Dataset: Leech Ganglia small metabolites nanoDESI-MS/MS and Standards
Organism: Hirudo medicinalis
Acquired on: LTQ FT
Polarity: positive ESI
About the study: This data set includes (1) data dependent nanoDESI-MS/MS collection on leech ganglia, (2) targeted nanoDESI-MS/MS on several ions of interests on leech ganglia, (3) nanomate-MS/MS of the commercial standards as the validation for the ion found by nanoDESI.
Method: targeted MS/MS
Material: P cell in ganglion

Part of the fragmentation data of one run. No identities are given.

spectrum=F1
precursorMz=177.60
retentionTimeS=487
M/Z, RA
80.86, 3
94.91, 8
106.92, 11
108.90, 2
118.98, 2
120.93, 29
130.87, 13
132.84, 12
134.94, 13
135.80, 6
148.90, 100
158.92, 53
159.96, 3

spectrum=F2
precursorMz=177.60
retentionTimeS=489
M/Z, RA
80.87, 4
94.90, 10
106.93, 10
109.01, 3
120.93, 31
130.88, 14
132.85, 15
134.94, 13
135.86, 8
148.88, 100
158.89, 54
159.93, 4

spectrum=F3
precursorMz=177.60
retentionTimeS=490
M/Z, RA
80.96, 3
94.91, 8
106.91, 9
109.02, 2
120.94, 26
130.88, 10
132.83, 10
134.94, 11
135.83, 5
148.89, 100
158.88, 47
160.00, 3

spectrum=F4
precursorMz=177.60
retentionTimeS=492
M/Z, RA
80.83, 3
94.90, 7
106.92, 10
109.05, 2
120.94, 27
130.85, 11
132.86, 11
134.95, 11
135.84, 6
148.90, 100
158.91, 58
160.01, 4

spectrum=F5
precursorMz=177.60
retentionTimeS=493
M/Z, RA
80.96, 3
94.89, 9
106.90, 10
109.00, 2
118.88, 2
120.97, 29
130.85, 10
132.86, 13
134.95, 12
135.83, 6
148.89, 100
158.90, 56
160.00, 2

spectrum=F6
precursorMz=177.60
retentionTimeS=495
M/Z, RA
80.97, 4
94.89, 10
106.90, 13
109.02, 2
118.91, 2
120.93, 38
130.88, 14
132.88, 14
134.99, 15
135.84, 8
148.89, 100
150.94, 2
158.89, 64
159.92, 3

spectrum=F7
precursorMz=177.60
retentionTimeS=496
M/Z, RA
80.86, 5
92.90, 2
94.91, 11
106.95, 13
108.92, 3
118.95, 2
120.93, 37
130.85, 14
132.83, 15
134.95, 15
135.86, 7
148.92, 100
158.90, 54
159.91, 2

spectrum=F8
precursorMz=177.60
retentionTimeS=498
M/Z, RA
80.89, 3
94.89, 8
106.91, 10
120.94, 27
130.88, 13
132.87, 14
134.96, 12
135.84, 8
148.90, 100
158.90, 65
159.94, 3

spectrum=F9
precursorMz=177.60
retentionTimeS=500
M/Z, RA
80.85, 3
92.87, 2
94.90, 8
106.93, 10
108.98, 2
118.99, 2
120.95, 29
130.86, 14
132.83, 14
134.93, 14
135.82, 9
148.87, 100
158.91, 61
159.90, 3

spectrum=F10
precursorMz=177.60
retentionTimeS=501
M/Z, RA
80.85, 3
94.88, 9
106.89, 11
108.89, 3
120.95, 29
130.88, 12
132.85, 12
134.97, 12
135.86, 6
148.88, 100
158.89, 60
159.92, 3

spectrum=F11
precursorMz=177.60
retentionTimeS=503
M/Z, RA
80.88, 3
94.91, 8
106.92, 10
108.92, 2
120.94, 25
130.87, 10
132.87, 11
134.94, 11
135.84, 6
148.90, 100
158.88, 48
159.92, 3

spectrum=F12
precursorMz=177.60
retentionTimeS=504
M/Z, RA
80.87, 3
94.89, 6
106.90, 8
120.92, 22
130.88, 11
132.86, 10
134.95, 11
135.93, 7
148.89, 100
158.87, 47
159.95, 3

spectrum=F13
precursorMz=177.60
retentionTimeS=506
M/Z, RA
80.95, 4
92.97, 2
94.88, 11
106.92, 14
108.92, 2
120.93, 37
130.86, 11
132.86, 11
134.96, 16
135.86, 5
148.88, 100
158.91, 47
159.95, 2

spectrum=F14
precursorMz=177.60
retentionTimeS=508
M/Z, RA
80.84, 4
92.90, 2
94.90, 10
106.91, 12
109.01, 3
120.93, 36
130.86, 12
132.86, 10
134.96, 15
135.92, 5
148.90, 100
158.91, 47

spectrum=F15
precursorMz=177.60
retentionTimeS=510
M/Z, RA
80.85, 4
92.88, 3
94.90, 11
106.91, 14
109.03, 3
120.95, 38
130.87, 16
132.84, 17
134.97, 17
135.82, 7
148.89, 100
158.89, 53

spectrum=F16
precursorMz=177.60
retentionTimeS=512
M/Z, RA
80.84, 4
92.88, 2
94.90, 10
106.93, 13
109.02, 3
118.99, 2
120.93, 36
130.85, 15
132.86, 15
134.94, 14
135.84, 8
148.90, 100
158.89, 59
159.91, 3
168.04, 2

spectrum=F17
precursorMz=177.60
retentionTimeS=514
M/Z, RA
80.83, 4
92.96, 2
94.88, 10
106.92, 13
108.95, 3
120.94, 37
130.86, 15
132.83, 14
134.94, 15
135.82, 8
148.90, 100
158.91, 59
159.93, 3

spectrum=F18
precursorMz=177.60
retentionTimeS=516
M/Z, RA
80.84, 4
92.88, 3
94.89, 12
106.92, 14
109.02, 3
120.95, 39
130.85, 13
132.84, 12
134.92, 16
135.80, 6
148.89, 100
158.94, 52
160.00, 2

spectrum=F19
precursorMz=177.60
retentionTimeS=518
M/Z, RA
80.82, 4
92.88, 2
94.89, 10
106.91, 12
108.99, 3
118.86, 2
120.94, 34
130.87, 16
132.86, 16
134.94, 15
135.83, 8
148.90, 100
158.90, 61

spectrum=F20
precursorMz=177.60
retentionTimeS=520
M/Z, RA
80.87, 3
94.89, 8
106.87, 10
108.96, 2
118.85, 2
120.93, 27
130.89, 14
132.87, 14
134.97, 12
135.87, 8
148.89, 100
158.88, 63
159.91, 3

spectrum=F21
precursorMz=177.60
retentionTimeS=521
M/Z, RA
80.97, 3
94.90, 8
106.92, 10
108.90, 2
120.96, 29
130.86, 11
132.86, 12
134.95, 11
135.82, 6
148.89, 100
158.91, 54
160.00, 3

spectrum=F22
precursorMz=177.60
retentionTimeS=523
M/Z, RA
80.84, 3
92.97, 2
94.89, 9
106.94, 12
108.91, 3
120.94, 34
130.86, 11
132.95, 12
134.96, 13
135.86, 5
148.90, 100
158.92, 50

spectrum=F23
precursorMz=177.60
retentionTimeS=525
M/Z, RA
80.85, 4
92.97, 2
94.88, 9
106.91, 12
108.95, 3
120.94, 34
130.88, 13
132.86, 10
134.96, 15
135.83, 5
148.89, 100
158.92, 48

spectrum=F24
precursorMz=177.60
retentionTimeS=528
M/Z, RA
80.85, 3
94.91, 7
106.92, 9
108.94, 2
120.95, 25
130.86, 11
132.86, 10
134.95, 12
135.83, 4
148.90, 100
158.93, 46

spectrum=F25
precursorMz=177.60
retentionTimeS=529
M/Z, RA
80.94, 4
92.87, 2
94.89, 10
106.91, 12
108.98, 2
120.96, 34
130.85, 12
132.85, 11
134.94, 14
135.81, 5
148.90, 100
158.92, 52
160.01, 2

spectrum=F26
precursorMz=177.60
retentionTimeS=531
M/Z, RA
80.86, 4
92.87, 2
94.87, 9
106.92, 12
109.02, 3
120.95, 32
130.87, 13
132.84, 13
134.95, 15
135.85, 6
148.91, 100
158.92, 52

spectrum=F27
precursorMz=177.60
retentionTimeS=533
M/Z, RA
80.86, 3
94.89, 6
106.94, 7
120.93, 19
130.86, 9
132.84, 9
134.97, 9
135.84, 6
148.89, 100
158.88, 46
160.00, 3

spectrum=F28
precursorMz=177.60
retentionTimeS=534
M/Z, RA
80.88, 4
94.89, 9
106.90, 11
109.01, 2
120.95, 31
130.87, 10
132.85, 9
134.93, 14
135.84, 3
148.89, 100
158.90, 43

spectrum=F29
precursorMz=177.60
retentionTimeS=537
M/Z, RA
80.86, 3
92.95, 2
94.91, 10
106.91, 11
109.00, 2
120.95, 33
130.86, 11
132.85, 12
134.93, 14
135.83, 5
148.90, 100
158.93, 52

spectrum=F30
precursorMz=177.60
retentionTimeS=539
M/Z, RA
80.88, 4
92.95, 2
94.90, 9
106.91, 11
109.02, 3
120.94, 30
130.87, 16
132.87, 15
134.95, 13
135.84, 7
148.88, 100
158.89, 57
159.97, 2

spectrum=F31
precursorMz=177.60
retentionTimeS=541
M/Z, RA
80.86, 4
94.88, 9
106.91, 11
108.93, 3
118.99, 2
120.94, 29
130.87, 13
132.86, 13
134.93, 12
135.81, 6
148.90, 100
158.92, 50
159.94, 2

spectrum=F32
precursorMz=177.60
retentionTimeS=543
M/Z, RA
80.95, 4
94.89, 9
106.94, 11
108.93, 3
120.96, 28
130.85, 14
132.85, 13
134.93, 14
135.93, 6
148.90, 100
158.91, 55

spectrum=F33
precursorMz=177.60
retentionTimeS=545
M/Z, RA
80.82, 4
92.95, 3
94.90, 10
106.93, 12
108.92, 3
120.95, 32
130.88, 12
132.85, 12
134.94, 14
135.83, 4
148.91, 100
158.93, 48

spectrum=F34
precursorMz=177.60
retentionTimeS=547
M/Z, RA
80.94, 4
92.95, 3
94.91, 9
106.93, 13
109.02, 3
118.99, 2
120.92, 30
130.86, 15
132.83, 12
134.95, 15
135.80, 5
148.92, 100
158.93, 52

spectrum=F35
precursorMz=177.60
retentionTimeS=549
M/Z, RA
80.96, 3
92.85, 2
94.88, 9
106.90, 12
109.01, 3
120.96, 31
130.88, 12
132.83, 10
134.96, 14
135.92, 4
148.89, 100
158.90, 49

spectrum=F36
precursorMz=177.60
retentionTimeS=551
M/Z, RA
80.95, 3
92.97, 2
94.90, 9
106.91, 10
108.92, 2
120.96, 30
130.87, 15
132.82, 11
134.94, 13
135.84, 5
148.89, 100
158.93, 48

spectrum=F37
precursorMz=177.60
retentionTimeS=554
M/Z, RA
80.85, 4
94.90, 9
106.90, 11
109.00, 2
120.95, 31
130.87, 12
132.86, 12
134.94, 14
135.84, 5
148.89, 100
158.93, 51

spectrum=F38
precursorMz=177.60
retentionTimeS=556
M/Z, RA
80.95, 3
94.89, 8
106.93, 10
118.85, 2
120.94, 28
130.87, 14
132.87, 16
134.94, 14
135.84, 6
148.91, 100
158.91, 62
160.03, 2

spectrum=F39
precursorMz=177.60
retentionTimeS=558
M/Z, RA
80.86, 4
92.88, 3
94.88, 9
106.91, 11
109.04, 3
118.95, 2
120.94, 29
130.88, 14
132.85, 16
134.95, 15
135.85, 7
148.89, 100
158.89, 61
159.90, 2

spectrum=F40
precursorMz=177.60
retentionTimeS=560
M/Z, RA
80.95, 4
93.01, 2
94.91, 8
106.89, 10
108.94, 2
118.86, 2
120.92, 27
130.89, 11
132.85, 13
134.95, 12
135.86, 6
148.89, 100
158.89, 58
159.89, 2

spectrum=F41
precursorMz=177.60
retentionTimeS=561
M/Z, RA
80.86, 3
94.91, 9
98.87, 2
106.91, 13
109.03, 3
118.95, 2
120.93, 34
130.83, 15
132.85, 15
134.94, 15
135.84, 9
148.91, 100
158.90, 63
159.88, 2

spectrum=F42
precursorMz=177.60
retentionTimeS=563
M/Z, RA
80.87, 3
94.89, 7
106.92, 9
108.92, 2
118.90, 2
120.94, 24
130.86, 12
132.85, 12
134.95, 11
135.81, 7
148.89, 100
158.90, 57
159.99, 2

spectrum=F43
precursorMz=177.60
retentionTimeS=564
M/Z, RA
80.88, 3
92.87, 2
94.90, 9
106.91, 12
108.93, 2
120.95, 32
130.86, 14
132.84, 13
134.94, 14
135.81, 7
148.89, 100
158.92, 58
159.90, 2

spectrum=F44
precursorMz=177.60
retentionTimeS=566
M/Z, RA
80.89, 4
92.97, 2
94.92, 11
106.92, 12
108.93, 3
120.94, 36
130.87, 11
132.87, 11
134.98, 14
135.84, 5
148.86, 100
158.89, 53

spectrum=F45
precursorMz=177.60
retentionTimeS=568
M/Z, RA
80.97, 4
94.87, 9
106.92, 11
109.02, 2
120.94, 33
130.85, 13
132.85, 12
134.95, 13
135.92, 5
148.90, 100
158.91, 49
159.95, 2

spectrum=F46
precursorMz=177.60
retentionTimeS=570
M/Z, RA
80.95, 4
94.90, 9
106.94, 12
108.92, 2
120.95, 31
130.87, 13
132.85, 14
134.93, 14
135.84, 8
148.90, 100
158.90, 60
159.95, 2

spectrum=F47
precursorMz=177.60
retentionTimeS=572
M/Z, RA
80.96, 3
94.90, 9
98.98, 2
106.91, 10
108.99, 2
120.95, 28
130.87, 13
132.84, 12
134.94, 13
135.81, 7
148.88, 100
158.90, 57
159.91, 3

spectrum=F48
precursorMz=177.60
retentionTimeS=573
M/Z, RA
80.96, 3
92.96, 2
94.89, 9
106.91, 11
108.91, 3
119.00, 2
120.97, 32
130.87, 14
132.84, 13
134.94, 14
135.82, 7
148.88, 100
158.90, 63

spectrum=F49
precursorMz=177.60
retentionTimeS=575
M/Z, RA
80.83, 3
92.86, 2
94.91, 9
106.93, 11
108.92, 2
120.92, 29
130.85, 11
132.85, 11
134.95, 13
135.85, 6
148.90, 100
158.91, 52
159.99, 2

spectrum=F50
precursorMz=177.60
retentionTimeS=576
M/Z, RA
80.86, 3
94.89, 7
106.92, 8
118.86, 2
120.94, 23
130.86, 11
132.84, 13
134.94, 10
135.83, 7
148.90, 100
158.89, 56
160.04, 2

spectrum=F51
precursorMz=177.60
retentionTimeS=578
M/Z, RA
80.87, 4
92.91, 2
94.87, 10
106.92, 13
108.93, 3
118.97, 2
120.93, 36
130.87, 14
132.85, 15
134.95, 15
135.82, 7
148.89, 100
158.90, 70
160.03, 3
